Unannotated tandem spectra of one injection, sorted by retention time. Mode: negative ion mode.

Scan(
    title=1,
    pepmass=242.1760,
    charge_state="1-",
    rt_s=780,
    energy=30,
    productMz=[70.0215, 174.9556, 181.1585, 182.1618, 198.1858, 223.0001, 224.1639, 225.1508, 226.1546, 242.1777],
    abundance=[13, 12, 146, 10, 16, 9, 40, 384, 36, 999]
)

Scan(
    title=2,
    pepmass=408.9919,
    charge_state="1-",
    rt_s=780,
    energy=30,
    productMz=[265.0087, 273.0263, 282.9824, 300.9926, 304.9841, 324.9871, 328.9870, 348.9974, 368.9807, 408.9951],
    abundance=[68, 65, 72, 53, 999, 158, 123, 107, 68, 64]
)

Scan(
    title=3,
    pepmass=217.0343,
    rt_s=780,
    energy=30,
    productMz=[86.0084, 87.0051, 130.0152, 144.0313, 171.0302, 172.0274, 197.0005, 199.0223, 200.0197, 217.0328],
    abundance=[61, 68, 9, 16, 16, 52, 13, 20, 35, 999]
)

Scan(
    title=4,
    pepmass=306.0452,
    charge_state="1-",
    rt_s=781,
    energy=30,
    productMz=[130.0166, 131.0123, 174.0241, 175.0192, 244.0290, 262.0384, 266.9868, 287.0391, 288.0338, 289.0335],
    abundance=[131, 212, 982, 999, 140, 188, 347, 275, 693, 237]
)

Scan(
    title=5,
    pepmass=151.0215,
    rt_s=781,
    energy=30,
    productMz=[53.9138, 92.9267, 104.0196, 105.0158, 130.0166, 131.0120],
    abundance=[44, 41, 205, 999, 72, 297]
)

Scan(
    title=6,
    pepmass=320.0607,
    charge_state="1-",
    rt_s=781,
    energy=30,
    productMz=[174.0242, 175.0187, 188.0394, 189.0363, 232.9823, 254.9849, 278.9857, 288.0338, 300.9926, 302.0485],
    abundance=[750, 999, 518, 444, 433, 764, 954, 520, 480, 869]
)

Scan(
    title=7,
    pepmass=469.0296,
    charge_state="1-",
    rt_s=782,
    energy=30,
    productMz=[264.9882, 278.9841, 284.9981, 300.9876, 305.0047, 314.9893, 316.9817, 325.0110, 344.9818, 388.9861],
    abundance=[117, 132, 684, 78, 999, 88, 188, 477, 210, 96]
)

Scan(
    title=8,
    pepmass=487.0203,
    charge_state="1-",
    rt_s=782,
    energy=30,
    productMz=[193.8267, 237.0037, 294.9964, 302.9872, 316.9817, 322.9906, 342.9974, 344.0054, 363.0041, 386.9854],
    abundance=[63, 66, 69, 573, 114, 999, 465, 71, 190, 78]
)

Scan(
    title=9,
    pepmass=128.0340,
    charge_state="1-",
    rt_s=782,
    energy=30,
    productMz=[55.0318, 57.3825, 68.0352, 70.2902, 91.2834, 128.0344],
    abundance=[263, 220, 292, 999, 226, 760]
)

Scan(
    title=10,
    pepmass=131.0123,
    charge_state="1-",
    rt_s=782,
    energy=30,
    productMz=[50.9660, 61.3126, 65.3490, 123.9387, 128.8962],
    abundance=[999, 947, 945, 950, 908]
)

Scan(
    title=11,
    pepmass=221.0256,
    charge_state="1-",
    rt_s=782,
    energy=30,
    productMz=[89.0036, 92.9947, 103.9190, 131.0124, 154.9915, 174.0242, 175.0192, 176.0184, 184.8783, 185.8738],
    abundance=[107, 49, 59, 121, 99, 323, 999, 79, 59, 158]
)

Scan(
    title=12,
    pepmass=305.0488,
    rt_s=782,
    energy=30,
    productMz=[130.0167, 173.0271, 174.0242, 175.0192, 244.9826, 261.0436, 262.0390, 264.9875, 287.0389, 288.0339],
    abundance=[130, 340, 999, 383, 225, 121, 136, 230, 453, 340]
)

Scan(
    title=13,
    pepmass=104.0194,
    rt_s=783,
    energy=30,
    productMz=[51.7162, 55.6039, 70.1534],
    abundance=[174, 180, 999]
)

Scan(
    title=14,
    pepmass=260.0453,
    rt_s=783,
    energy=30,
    productMz=[128.0232, 129.0198, 130.0166, 131.0123, 216.0386, 217.0327, 218.0307, 242.0348, 243.0305, 260.0461],
    abundance=[46, 593, 999, 277, 82, 292, 96, 70, 121, 70]
)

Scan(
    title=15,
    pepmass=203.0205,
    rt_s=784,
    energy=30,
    productMz=[129.0198, 130.0166, 157.0152, 158.0108, 160.0268, 174.0242, 182.9854],
    abundance=[71, 173, 349, 999, 22, 24, 41]
)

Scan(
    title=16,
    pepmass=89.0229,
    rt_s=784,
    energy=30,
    productMz=[57.8025, 64.7341, 72.3500, 84.3605, 89.0232],
    abundance=[70, 84, 166, 92, 999]
)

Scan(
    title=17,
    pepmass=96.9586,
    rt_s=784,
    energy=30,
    productMz=[78.9574, 79.9556, 96.9584],
    abundance=[761, 33, 999]
)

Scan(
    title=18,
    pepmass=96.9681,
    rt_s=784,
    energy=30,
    productMz=[69.8889, 78.9574, 79.9556],
    abundance=[59, 999, 73]
)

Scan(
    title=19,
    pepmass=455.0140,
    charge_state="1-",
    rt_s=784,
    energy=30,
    productMz=[290.9868, 304.9844, 306.9795, 310.9924, 326.9869, 330.9990, 346.9901, 348.9912, 354.9853, 374.9824],
    abundance=[999, 106, 86, 980, 72, 416, 69, 68, 106, 123]
)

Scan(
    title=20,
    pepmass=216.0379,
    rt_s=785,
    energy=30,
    productMz=[70.0364, 85.0125, 86.0085, 87.0051, 143.0348, 171.0302, 194.9862, 197.0031, 199.0249, 216.0384],
    abundance=[80, 18, 103, 39, 20, 58, 22, 33, 48, 999]
)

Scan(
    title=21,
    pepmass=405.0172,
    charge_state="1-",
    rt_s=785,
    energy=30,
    productMz=[69.9360, 240.9882, 254.9853, 260.9961, 281.0016, 301.0074, 304.9844, 324.9883, 364.9865, 384.9930],
    abundance=[415, 243, 400, 926, 999, 316, 174, 173, 165, 152]
)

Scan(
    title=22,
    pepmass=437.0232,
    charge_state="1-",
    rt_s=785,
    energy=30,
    productMz=[266.9873, 272.9956, 293.0020, 313.0107, 316.9870, 332.9792, 336.9918, 352.9891, 356.9793, 376.9877],
    abundance=[390, 999, 803, 435, 279, 305, 251, 110, 202, 148]
)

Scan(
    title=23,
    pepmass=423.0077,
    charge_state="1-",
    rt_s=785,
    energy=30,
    productMz=[248.9959, 278.9836, 294.9771, 298.9912, 314.9841, 318.9991, 322.9915, 342.9849, 362.9910, 402.9896],
    abundance=[74, 624, 48, 999, 61, 306, 74, 74, 115, 67]
)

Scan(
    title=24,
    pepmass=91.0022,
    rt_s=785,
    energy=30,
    productMz=[70.0554, 76.5509, 78.0149],
    abundance=[883, 999, 844]
)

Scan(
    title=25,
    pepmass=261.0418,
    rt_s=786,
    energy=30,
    productMz=[129.0198, 130.0166, 131.0122, 217.0357, 218.0307, 219.0262, 242.0345, 243.0307, 244.0289, 261.0431],
    abundance=[273, 999, 631, 172, 262, 36, 20, 110, 90, 102]
)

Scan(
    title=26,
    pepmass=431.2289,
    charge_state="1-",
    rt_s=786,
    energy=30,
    productMz=[125.0958, 187.0964, 188.1005, 261.1356, 287.0118, 306.9795, 330.9826, 350.9847, 370.9922, 431.2244],
    abundance=[302, 999, 48, 412, 47, 60, 37, 40, 41, 151]
)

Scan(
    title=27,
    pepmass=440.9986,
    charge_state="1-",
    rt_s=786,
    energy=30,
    productMz=[252.9900, 266.9879, 272.0575, 277.0101, 294.9820, 306.9846, 316.9814, 336.9901, 340.9814, 380.9835],
    abundance=[52, 174, 55, 54, 56, 50, 999, 226, 73, 61]
)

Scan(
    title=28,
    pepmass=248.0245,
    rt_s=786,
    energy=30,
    productMz=[174.0242, 175.0191, 201.0219, 202.0196, 203.0149, 217.0362, 218.0308, 219.0269, 226.9922, 228.9900],
    abundance=[746, 482, 199, 999, 620, 224, 878, 551, 185, 279]
)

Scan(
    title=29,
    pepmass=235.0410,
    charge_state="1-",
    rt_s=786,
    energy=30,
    productMz=[102.0036, 102.9998, 158.0108, 159.0085, 174.0221, 188.0394, 189.0361, 214.9946, 217.0331, 218.0308],
    abundance=[187, 999, 179, 336, 243, 253, 572, 551, 535, 815]
)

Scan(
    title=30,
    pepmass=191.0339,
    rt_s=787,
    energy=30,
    productMz=[58.9931, 87.9238, 102.9472, 103.9190, 105.0159, 130.0166, 146.9372],
    abundance=[28, 48, 999, 46, 25, 23, 326]
)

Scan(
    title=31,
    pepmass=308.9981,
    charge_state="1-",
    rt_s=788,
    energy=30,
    productMz=[69.9865, 204.9878, 224.9936, 228.9901, 240.9882, 242.9876, 248.9959, 268.9852, 288.9913, 308.9995],
    abundance=[235, 999, 624, 133, 135, 198, 208, 212, 267, 268]
)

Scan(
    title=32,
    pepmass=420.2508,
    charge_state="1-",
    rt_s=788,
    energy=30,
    productMz=[340.9778, 374.2464, 375.2510],
    abundance=[24, 999, 108]
)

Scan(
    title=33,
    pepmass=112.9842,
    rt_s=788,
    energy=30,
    productMz=[68.9943, 72.9839, 112.9837],
    abundance=[999, 22, 63]
)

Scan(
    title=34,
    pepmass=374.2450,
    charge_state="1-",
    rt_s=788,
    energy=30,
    productMz=[374.2464],
    abundance=[999]
)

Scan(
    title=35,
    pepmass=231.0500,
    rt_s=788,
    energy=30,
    productMz=[86.0092, 87.0051, 99.9243, 115.9193, 182.9878, 185.8766, 187.8707, 190.9915, 210.9992, 231.0515],
    abundance=[52, 48, 57, 62, 50, 26, 56, 68, 103, 999]
)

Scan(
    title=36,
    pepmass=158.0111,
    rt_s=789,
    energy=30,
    productMz=[69.8986, 92.9938, 102.9878, 105.0158, 113.0600, 114.9872, 129.0198, 130.0166, 131.0122, 158.0106],
    abundance=[154, 36, 62, 39, 30, 115, 82, 899, 999, 226]
)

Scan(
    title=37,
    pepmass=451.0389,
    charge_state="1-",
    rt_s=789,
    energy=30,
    productMz=[70.0205, 260.9956, 267.0061, 287.0128, 298.9917, 307.0163, 326.9869, 330.9826, 346.9962, 390.9803],
    abundance=[825, 245, 711, 999, 245, 707, 852, 212, 393, 320]
)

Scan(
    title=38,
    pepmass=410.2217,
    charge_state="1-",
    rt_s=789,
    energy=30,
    productMz=[70.0860, 83.0265, 304.9844, 309.1541, 350.9910, 370.9922, 374.2465],
    abundance=[999, 189, 333, 230, 467, 340, 408]
)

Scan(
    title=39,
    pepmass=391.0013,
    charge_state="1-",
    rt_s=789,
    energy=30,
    productMz=[216.9874, 264.9923, 266.9875, 286.9928, 290.9867, 302.9886, 310.9978, 330.9883, 350.9847, 370.9922],
    abundance=[98, 92, 999, 638, 76, 81, 137, 131, 122, 85]
)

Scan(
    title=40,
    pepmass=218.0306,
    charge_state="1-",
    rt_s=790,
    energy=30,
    productMz=[86.0091, 87.0052, 131.0123, 144.0313, 145.0284, 172.0274, 173.0245, 200.0186, 201.0158, 218.0310],
    abundance=[23, 67, 6, 12, 10, 33, 40, 22, 8, 999]
)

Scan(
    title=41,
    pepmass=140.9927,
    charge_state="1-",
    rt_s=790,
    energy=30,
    productMz=[52.5397, 56.5938, 68.1636, 72.1880, 80.9384, 83.8287, 129.0893],
    abundance=[713, 776, 755, 999, 741, 875, 751]
)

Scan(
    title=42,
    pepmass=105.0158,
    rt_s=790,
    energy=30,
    productMz=[84.6361, 87.6242, 98.1722, 102.0085],
    abundance=[898, 928, 999, 982]
)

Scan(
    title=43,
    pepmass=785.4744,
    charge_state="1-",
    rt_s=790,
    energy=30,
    productMz=[78.0502, 78.9507, 93.8882, 119.9542, 195.7762, 321.8493, 385.3156, 395.2605],
    abundance=[761, 976, 832, 867, 869, 999, 897, 937]
)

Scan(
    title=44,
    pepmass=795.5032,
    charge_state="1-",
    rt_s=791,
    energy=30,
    productMz=[71.9217, 180.2141, 194.1855, 225.9380, 346.7450, 374.2458, 394.3899, 733.9584],
    abundance=[49, 29, 29, 32, 36, 999, 34, 35]
)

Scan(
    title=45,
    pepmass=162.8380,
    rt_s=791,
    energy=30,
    productMz=[92.9947, 112.0239, 118.9919, 131.0123, 142.9910, 144.0313, 162.8379],
    abundance=[15, 7, 89, 7, 21, 10, 999]
)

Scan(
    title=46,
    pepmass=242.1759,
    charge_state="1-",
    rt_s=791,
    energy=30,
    productMz=[92.9938, 146.9609, 174.9556, 181.1586, 182.9878, 223.0002, 224.1671, 225.1508, 226.1539, 242.1777],
    abundance=[16, 17, 37, 127, 15, 24, 32, 337, 30, 999]
)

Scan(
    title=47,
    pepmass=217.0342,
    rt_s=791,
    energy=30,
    productMz=[86.0086, 87.0051, 144.0313, 171.0302, 172.0274, 176.9948, 197.0031, 199.0223, 200.0188, 217.0328],
    abundance=[63, 59, 18, 15, 70, 7, 13, 23, 27, 999]
)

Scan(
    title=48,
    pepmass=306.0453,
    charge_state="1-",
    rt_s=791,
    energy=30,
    productMz=[131.0122, 173.0268, 174.0241, 175.0191, 244.0254, 262.0386, 266.9868, 287.0386, 288.0337, 289.0322],
    abundance=[212, 140, 818, 999, 134, 184, 264, 260, 713, 248]
)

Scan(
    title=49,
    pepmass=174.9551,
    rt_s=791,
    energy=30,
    productMz=[118.9647, 130.8744, 146.9608, 154.9915, 160.9759, 174.9556],
    abundance=[79, 23, 999, 34, 63, 143]
)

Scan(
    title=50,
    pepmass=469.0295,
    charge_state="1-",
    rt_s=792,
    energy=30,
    productMz=[278.9885, 284.9975, 298.9917, 302.9886, 305.0045, 316.9817, 325.0114, 344.9757, 364.9799, 368.9941],
    abundance=[208, 456, 115, 66, 999, 173, 399, 227, 108, 90]
)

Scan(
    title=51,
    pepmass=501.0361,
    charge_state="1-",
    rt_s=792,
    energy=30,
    productMz=[75.0439, 162.0191, 290.9867, 296.9958, 317.0036, 328.9870, 337.0111, 354.1570, 356.9773, 376.9808],
    abundance=[448, 999, 307, 523, 897, 206, 559, 455, 458, 201]
)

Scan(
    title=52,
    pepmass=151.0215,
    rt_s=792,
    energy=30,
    productMz=[92.9275, 104.0196, 105.0157, 110.9010, 130.0152, 131.0120],
    abundance=[49, 166, 999, 41, 103, 284]
)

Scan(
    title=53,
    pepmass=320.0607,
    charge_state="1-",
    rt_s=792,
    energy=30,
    productMz=[174.0222, 175.0197, 188.0394, 232.9857, 254.9864, 260.9967, 278.9859, 281.0016, 298.9924, 302.0488],
    abundance=[999, 938, 544, 520, 555, 664, 979, 613, 742, 982]
)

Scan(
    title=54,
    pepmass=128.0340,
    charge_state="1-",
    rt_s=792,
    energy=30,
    productMz=[64.8840, 69.9715, 87.0321, 128.0344],
    abundance=[430, 480, 421, 999]
)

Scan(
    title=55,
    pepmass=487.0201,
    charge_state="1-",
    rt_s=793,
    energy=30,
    productMz=[110.9841, 300.9876, 302.9878, 303.9916, 316.9817, 322.9915, 323.9959, 342.9977, 363.0041, 386.9926],
    abundance=[94, 67, 396, 92, 104, 999, 72, 557, 168, 105]
)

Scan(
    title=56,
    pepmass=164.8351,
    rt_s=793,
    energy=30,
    productMz=[136.9305, 144.0314, 145.0284, 164.8354],
    abundance=[134, 36, 58, 999]
)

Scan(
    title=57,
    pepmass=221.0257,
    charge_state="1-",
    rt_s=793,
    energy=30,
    productMz=[89.0044, 131.0123, 137.0019, 145.0284, 154.9915, 174.0240, 175.0190, 176.0184, 184.8783, 185.8740],
    abundance=[125, 87, 46, 70, 104, 347, 999, 94, 57, 230]
)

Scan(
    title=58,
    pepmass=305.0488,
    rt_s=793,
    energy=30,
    productMz=[130.0163, 173.0267, 174.0240, 175.0190, 244.9822, 262.0374, 264.9904, 286.0410, 287.0389, 288.0332],
    abundance=[142, 386, 999, 459, 245, 134, 247, 145, 593, 396]
)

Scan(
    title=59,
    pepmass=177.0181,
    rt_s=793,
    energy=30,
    productMz=[60.9058, 78.9574, 92.9946, 101.8991, 113.0008, 131.0137, 132.0122, 137.8285, 141.8672],
    abundance=[126, 149, 939, 93, 999, 360, 710, 94, 227]
)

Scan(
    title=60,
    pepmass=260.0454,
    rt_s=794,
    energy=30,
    productMz=[128.0233, 129.0198, 130.0166, 131.0122, 216.0383, 217.0356, 218.0307, 242.0347, 243.0304, 260.0464],
    abundance=[51, 605, 999, 276, 98, 277, 97, 70, 131, 71]
)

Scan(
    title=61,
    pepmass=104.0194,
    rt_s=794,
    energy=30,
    productMz=[62.1243, 70.6059, 87.8042, 97.7235],
    abundance=[341, 999, 451, 420]
)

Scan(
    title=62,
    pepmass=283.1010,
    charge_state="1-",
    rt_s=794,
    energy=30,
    productMz=[166.9917, 179.0131, 214.9942, 216.9904, 219.1375, 222.9970, 242.9876, 254.9864, 262.9947, 283.0999],
    abundance=[16, 19, 16, 42, 19, 31, 29, 21, 42, 999]
)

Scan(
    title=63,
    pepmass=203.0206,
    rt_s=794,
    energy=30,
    productMz=[129.0197, 130.0167, 157.0152, 158.0108, 174.0241, 182.9850],
    abundance=[66, 173, 360, 999, 32, 28]
)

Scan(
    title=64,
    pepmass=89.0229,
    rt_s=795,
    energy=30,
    productMz=[72.3529, 72.6028, 79.5590, 82.5307, 89.0232],
    abundance=[74, 66, 62, 62, 999]
)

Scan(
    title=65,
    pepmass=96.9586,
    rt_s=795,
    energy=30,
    productMz=[78.9574, 79.9558, 96.9584],
    abundance=[929, 71, 999]
)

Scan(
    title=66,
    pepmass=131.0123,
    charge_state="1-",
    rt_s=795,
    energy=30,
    productMz=[57.4180, 72.9821, 85.6277, 131.0123],
    abundance=[710, 916, 746, 999]
)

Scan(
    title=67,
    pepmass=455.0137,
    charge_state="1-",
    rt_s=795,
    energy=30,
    productMz=[281.0016, 288.9913, 290.9860, 304.9844, 310.9921, 331.0002, 350.0138, 351.0034, 374.9893, 435.0037],
    abundance=[103, 93, 991, 91, 999, 522, 97, 96, 179, 100]
)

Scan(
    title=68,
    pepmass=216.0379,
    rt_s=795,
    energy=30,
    productMz=[85.0125, 86.0084, 87.0051, 133.0090, 143.0348, 171.0302, 194.9862, 197.0031, 199.0227, 216.0385],
    abundance=[29, 96, 45, 19, 22, 57, 18, 28, 64, 999]
)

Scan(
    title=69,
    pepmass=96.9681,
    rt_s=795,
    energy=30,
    productMz=[70.0387, 78.9574, 79.9556],
    abundance=[76, 999, 61]
)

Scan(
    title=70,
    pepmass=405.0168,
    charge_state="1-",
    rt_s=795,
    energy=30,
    productMz=[240.9882, 254.9849, 260.9957, 278.9885, 281.0012, 301.0074, 304.9844, 324.9883, 344.9818, 364.9865],
    abundance=[286, 334, 834, 156, 999, 223, 160, 155, 218, 272]
)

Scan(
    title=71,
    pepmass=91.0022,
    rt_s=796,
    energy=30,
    productMz=[56.2869, 70.7598],
    abundance=[454, 999]
)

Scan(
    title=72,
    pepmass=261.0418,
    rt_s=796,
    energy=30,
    productMz=[129.0198, 130.0166, 131.0122, 216.0381, 217.0357, 218.0307, 219.0263, 243.0305, 244.0289, 261.0430],
    abundance=[279, 999, 639, 27, 167, 250, 30, 105, 81, 96]
)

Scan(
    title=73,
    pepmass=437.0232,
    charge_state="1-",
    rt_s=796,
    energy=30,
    productMz=[192.9873, 266.9872, 272.9960, 293.0027, 313.0113, 332.9792, 336.9918, 356.9857, 376.9877, 396.9879],
    abundance=[128, 471, 904, 999, 457, 187, 301, 202, 272, 132]
)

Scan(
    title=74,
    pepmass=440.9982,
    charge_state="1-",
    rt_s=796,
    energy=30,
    productMz=[71.0071, 266.9838, 277.0101, 312.9893, 316.9808, 336.9908, 340.9814, 360.9920, 380.9835, 400.9867],
    abundance=[117, 196, 63, 62, 999, 318, 107, 58, 91, 66]
)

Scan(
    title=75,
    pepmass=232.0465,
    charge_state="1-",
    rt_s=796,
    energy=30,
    productMz=[86.0085, 87.0050, 99.9243, 101.0209, 102.0036, 115.9191, 116.9273, 190.9915, 210.9992, 232.0474],
    abundance=[30, 55, 32, 27, 34, 40, 21, 19, 19, 999]
)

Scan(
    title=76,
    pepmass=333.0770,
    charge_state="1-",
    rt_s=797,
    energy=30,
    productMz=[213.0549, 248.9959, 264.9923, 272.9963, 289.0888, 290.0893, 312.9893, 314.0309, 315.0255, 333.0760],
    abundance=[33, 33, 28, 31, 999, 101, 27, 68, 60, 218]
)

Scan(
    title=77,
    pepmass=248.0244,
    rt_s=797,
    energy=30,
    productMz=[69.9795, 131.0122, 174.0242, 175.0190, 201.0220, 202.0197, 203.0148, 217.0353, 218.0308, 219.0261],
    abundance=[203, 217, 699, 520, 208, 999, 648, 260, 827, 470]
)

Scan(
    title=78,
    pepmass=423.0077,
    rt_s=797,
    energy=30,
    productMz=[248.9959, 278.9841, 298.9907, 314.9893, 318.9986, 322.9970, 342.9849, 362.9844, 376.2529, 382.9946],
    abundance=[113, 754, 999, 95, 243, 127, 187, 100, 251, 129]
)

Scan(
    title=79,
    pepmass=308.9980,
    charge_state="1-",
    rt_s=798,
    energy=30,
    productMz=[70.0782, 204.9881, 224.9941, 228.9901, 240.9882, 242.9876, 248.9773, 268.9852, 288.9913, 308.9943],
    abundance=[205, 999, 371, 87, 116, 201, 207, 190, 181, 188]
)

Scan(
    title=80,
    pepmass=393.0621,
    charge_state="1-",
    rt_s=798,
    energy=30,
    productMz=[112.9837, 144.9903, 185.0594, 259.0782, 261.0915, 266.9879, 305.0809, 333.0009, 349.0714, 352.9822],
    abundance=[141, 259, 589, 180, 999, 167, 226, 199, 408, 212]
)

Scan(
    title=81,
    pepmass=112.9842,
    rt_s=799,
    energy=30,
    productMz=[62.6704, 68.9943, 69.8423, 112.9837],
    abundance=[22, 999, 100, 43]
)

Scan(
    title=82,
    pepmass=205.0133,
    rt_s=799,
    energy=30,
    productMz=[130.0153, 131.0123, 158.0108, 159.0083, 175.0192, 205.0133],
    abundance=[111, 232, 394, 999, 20, 23]
)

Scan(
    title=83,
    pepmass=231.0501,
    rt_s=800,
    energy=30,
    productMz=[86.0085, 87.0051, 99.9243, 115.9193, 168.1458, 190.9915, 210.9992, 212.1376, 213.1405, 231.0513],
    abundance=[43, 44, 66, 50, 132, 69, 91, 477, 64, 999]
)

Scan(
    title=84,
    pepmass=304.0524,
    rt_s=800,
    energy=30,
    productMz=[130.0162, 173.0267, 174.0240, 175.0190, 244.9823, 261.0443, 264.9877, 284.9970, 286.0408, 287.0392],
    abundance=[185, 743, 999, 186, 205, 185, 288, 185, 390, 578]
)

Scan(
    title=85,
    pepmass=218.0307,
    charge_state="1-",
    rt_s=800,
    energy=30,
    productMz=[86.0085, 87.0051, 131.0123, 144.0313, 145.0284, 172.0275, 173.0245, 200.0193, 201.0158, 218.0310],
    abundance=[33, 62, 7, 15, 13, 44, 40, 19, 13, 999]
)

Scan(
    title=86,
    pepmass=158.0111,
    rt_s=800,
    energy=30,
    productMz=[69.8986, 92.9947, 102.9868, 113.0008, 114.9874, 129.0198, 130.0166, 131.0123, 148.0262, 158.0109],
    abundance=[162, 56, 82, 38, 94, 96, 999, 977, 32, 258]
)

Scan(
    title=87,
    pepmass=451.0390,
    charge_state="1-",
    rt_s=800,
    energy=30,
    productMz=[70.0849, 246.9993, 267.0045, 278.9841, 287.0128, 306.9795, 326.9869, 346.9962, 390.9803, 410.9951],
    abundance=[693, 373, 719, 311, 972, 999, 760, 551, 637, 310]
)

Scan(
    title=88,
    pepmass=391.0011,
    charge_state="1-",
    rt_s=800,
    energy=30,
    productMz=[264.9882, 266.9876, 286.9929, 290.9867, 304.9844, 306.9999, 310.9978, 330.9826, 350.9867, 370.9922],
    abundance=[83, 999, 722, 174, 74, 92, 123, 250, 305, 198]
)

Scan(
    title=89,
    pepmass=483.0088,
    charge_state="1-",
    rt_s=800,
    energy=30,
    productMz=[72.9833, 272.9963, 279.0062, 290.9867, 293.0027, 299.0113, 318.9824, 338.9895, 358.9966, 379.0022],
    abundance=[240, 256, 667, 514, 359, 639, 836, 999, 534, 324]
)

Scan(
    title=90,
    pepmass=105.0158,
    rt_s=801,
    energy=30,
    productMz=[71.9217],
    abundance=[999]
)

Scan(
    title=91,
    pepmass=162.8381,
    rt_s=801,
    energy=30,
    productMz=[68.0038, 89.0033, 92.9947, 118.9919, 131.0123, 142.9910, 144.0314, 162.8379],
    abundance=[13, 24, 33, 161, 18, 49, 20, 999]
)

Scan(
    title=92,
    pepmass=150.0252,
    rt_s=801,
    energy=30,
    productMz=[70.0999, 78.9986, 104.0196, 105.0158, 130.0154, 131.0123],
    abundance=[51, 65, 659, 999, 297, 320]
)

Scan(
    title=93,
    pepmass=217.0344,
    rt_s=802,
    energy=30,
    productMz=[86.0085, 87.0051, 143.0348, 144.0313, 171.0302, 172.0271, 197.0005, 199.0226, 200.0191, 217.0328],
    abundance=[64, 56, 13, 20, 19, 69, 10, 25, 34, 999]
)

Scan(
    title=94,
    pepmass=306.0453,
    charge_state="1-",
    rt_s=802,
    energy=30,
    productMz=[130.0152, 131.0122, 173.0277, 174.0221, 175.0192, 262.0390, 266.9865, 287.0396, 288.0337, 289.0327],
    abundance=[147, 210, 120, 837, 999, 187, 240, 274, 674, 216]
)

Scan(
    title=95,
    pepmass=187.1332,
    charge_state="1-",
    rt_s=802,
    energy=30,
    productMz=[59.0125, 92.9947, 99.9243, 116.9945, 125.0958, 141.8672, 147.0049, 158.9874, 166.9917, 187.1329],
    abundance=[999, 80, 66, 78, 98, 87, 46, 60, 109, 353]
)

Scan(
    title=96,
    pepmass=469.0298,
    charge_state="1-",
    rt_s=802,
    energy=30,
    productMz=[278.9885, 284.9978, 305.0042, 316.9817, 325.0133, 328.9870, 344.9757, 348.9912, 368.9874, 388.9933],
    abundance=[184, 480, 999, 156, 394, 99, 209, 141, 152, 101]
)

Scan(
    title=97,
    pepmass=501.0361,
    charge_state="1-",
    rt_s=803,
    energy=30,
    productMz=[96.9584, 290.9867, 296.9956, 317.0028, 318.0066, 328.9813, 337.0098, 356.9793, 360.9985, 376.9808],
    abundance=[166, 313, 546, 999, 125, 157, 765, 423, 174, 212]
)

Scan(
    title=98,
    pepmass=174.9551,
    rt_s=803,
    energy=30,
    productMz=[118.9646, 146.9608, 154.9908, 160.9756, 174.9552],
    abundance=[71, 999, 51, 82, 106]
)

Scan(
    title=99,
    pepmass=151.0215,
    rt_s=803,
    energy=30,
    productMz=[82.9175, 104.0196, 105.0159, 106.9898, 130.0166, 131.0120],
    abundance=[44, 185, 999, 39, 97, 337]
)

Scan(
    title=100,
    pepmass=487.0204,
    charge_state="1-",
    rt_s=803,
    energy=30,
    productMz=[302.9876, 316.9817, 320.9966, 322.9904, 342.9966, 344.0054, 363.0054, 380.9906, 386.9926, 435.2965],
    abundance=[361, 100, 65, 999, 548, 71, 319, 59, 80, 59]
)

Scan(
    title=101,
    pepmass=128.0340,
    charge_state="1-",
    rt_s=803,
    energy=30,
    productMz=[66.0425, 71.8148, 80.2392, 82.1657, 117.7895, 128.0344],
    abundance=[257, 302, 266, 246, 252, 999]
)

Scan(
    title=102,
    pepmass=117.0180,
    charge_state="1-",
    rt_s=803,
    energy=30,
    productMz=[73.0283, 99.9243, 100.0381, 113.9812],
    abundance=[999, 469, 349, 367]
)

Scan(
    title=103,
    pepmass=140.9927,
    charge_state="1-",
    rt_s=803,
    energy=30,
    productMz=[52.6529, 60.8981, 72.9827, 78.0326],
    abundance=[823, 782, 999, 835]
)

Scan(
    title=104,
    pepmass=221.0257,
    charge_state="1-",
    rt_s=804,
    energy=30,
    productMz=[89.0038, 103.9190, 131.0123, 145.0284, 154.9918, 174.0239, 175.0190, 176.0184, 185.8736, 191.0140],
    abundance=[106, 55, 94, 53, 121, 352, 999, 96, 154, 54]
)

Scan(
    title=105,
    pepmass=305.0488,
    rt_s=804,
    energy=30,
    productMz=[130.0165, 173.0267, 174.0242, 175.0192, 244.9832, 261.0437, 262.0385, 264.9872, 287.0392, 288.0338],
    abundance=[149, 363, 999, 466, 170, 118, 138, 212, 539, 451]
)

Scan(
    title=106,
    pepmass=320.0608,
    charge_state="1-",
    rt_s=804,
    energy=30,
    productMz=[174.0243, 175.0193, 188.0396, 189.0365, 232.9857, 254.9864, 260.9956, 278.9804, 298.9917, 302.0518],
    abundance=[892, 999, 744, 598, 367, 385, 380, 623, 567, 833]
)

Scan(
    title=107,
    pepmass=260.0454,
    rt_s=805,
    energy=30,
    productMz=[128.0234, 129.0198, 130.0166, 131.0123, 216.0381, 217.0357, 218.0307, 242.0347, 243.0306, 260.0462],
    abundance=[56, 583, 999, 263, 98, 275, 109, 66, 106, 82]
)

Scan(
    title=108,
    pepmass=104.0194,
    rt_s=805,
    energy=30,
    productMz=[69.7108, 82.0993, 95.3028],
    abundance=[999, 145, 173]
)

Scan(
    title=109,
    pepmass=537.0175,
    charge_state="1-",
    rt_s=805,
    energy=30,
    productMz=[113.8786, 128.9073, 286.9888, 343.8058, 352.9827, 353.9914, 372.9915, 392.9973, 456.9998, 477.0096],
    abundance=[96, 96, 104, 112, 999, 153, 695, 336, 125, 109]
)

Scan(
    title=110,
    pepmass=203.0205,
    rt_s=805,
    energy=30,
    productMz=[129.0199, 130.0166, 157.0152, 158.0108, 160.0265, 174.0220],
    abundance=[75, 172, 342, 999, 24, 24]
)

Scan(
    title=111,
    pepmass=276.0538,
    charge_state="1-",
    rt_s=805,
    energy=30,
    productMz=[130.0153, 131.0123, 144.0314, 145.0285, 192.9903, 231.0518, 232.0473, 233.0430, 258.0414, 276.0551],
    abundance=[699, 999, 310, 444, 73, 83, 263, 139, 88, 88]
)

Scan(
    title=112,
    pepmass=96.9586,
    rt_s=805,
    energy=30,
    productMz=[78.9574, 79.9556, 96.9584],
    abundance=[814, 50, 999]
)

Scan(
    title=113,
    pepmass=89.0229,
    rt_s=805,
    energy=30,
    productMz=[51.5676, 53.9611, 71.5299, 74.0330, 89.0233],
    abundance=[84, 80, 147, 85, 999]
)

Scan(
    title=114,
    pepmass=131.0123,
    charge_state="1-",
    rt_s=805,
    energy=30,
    productMz=[68.3905, 70.1554, 71.3260, 87.0436, 91.7601, 96.7540, 97.7235, 115.4237],
    abundance=[175, 999, 164, 206, 169, 183, 195, 166]
)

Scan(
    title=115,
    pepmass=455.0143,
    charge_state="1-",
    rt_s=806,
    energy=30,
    productMz=[117.9340, 255.1023, 290.9849, 304.9844, 310.9922, 328.9813, 330.9992, 354.9853, 374.9893, 394.9998],
    abundance=[88, 90, 829, 167, 999, 151, 591, 239, 169, 101]
)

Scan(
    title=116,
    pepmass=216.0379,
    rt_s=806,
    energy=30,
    productMz=[85.0125, 86.0084, 87.0051, 171.0301, 176.9948, 194.9862, 197.0031, 198.0274, 199.0222, 216.0385],
    abundance=[29, 85, 39, 68, 20, 18, 38, 18, 64, 999]
)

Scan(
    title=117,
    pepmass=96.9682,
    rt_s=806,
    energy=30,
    productMz=[70.0393, 78.9574, 79.9556],
    abundance=[85, 999, 56]
)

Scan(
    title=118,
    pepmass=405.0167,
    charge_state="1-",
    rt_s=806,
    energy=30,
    productMz=[240.9882, 254.9855, 260.9950, 281.0014, 301.0124, 304.9844, 324.9939, 344.9818, 364.9865, 384.9930],
    abundance=[370, 478, 834, 999, 122, 254, 336, 261, 443, 273]
)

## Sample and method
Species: Homo sapiens
Instrument: Agilent 6545 QTOF
Extract: 80% methanol
Material: breast cancer cells
Strain: MDA-MB-231
Genotype: KDM2B knockdown (shKDM2B)
Sample: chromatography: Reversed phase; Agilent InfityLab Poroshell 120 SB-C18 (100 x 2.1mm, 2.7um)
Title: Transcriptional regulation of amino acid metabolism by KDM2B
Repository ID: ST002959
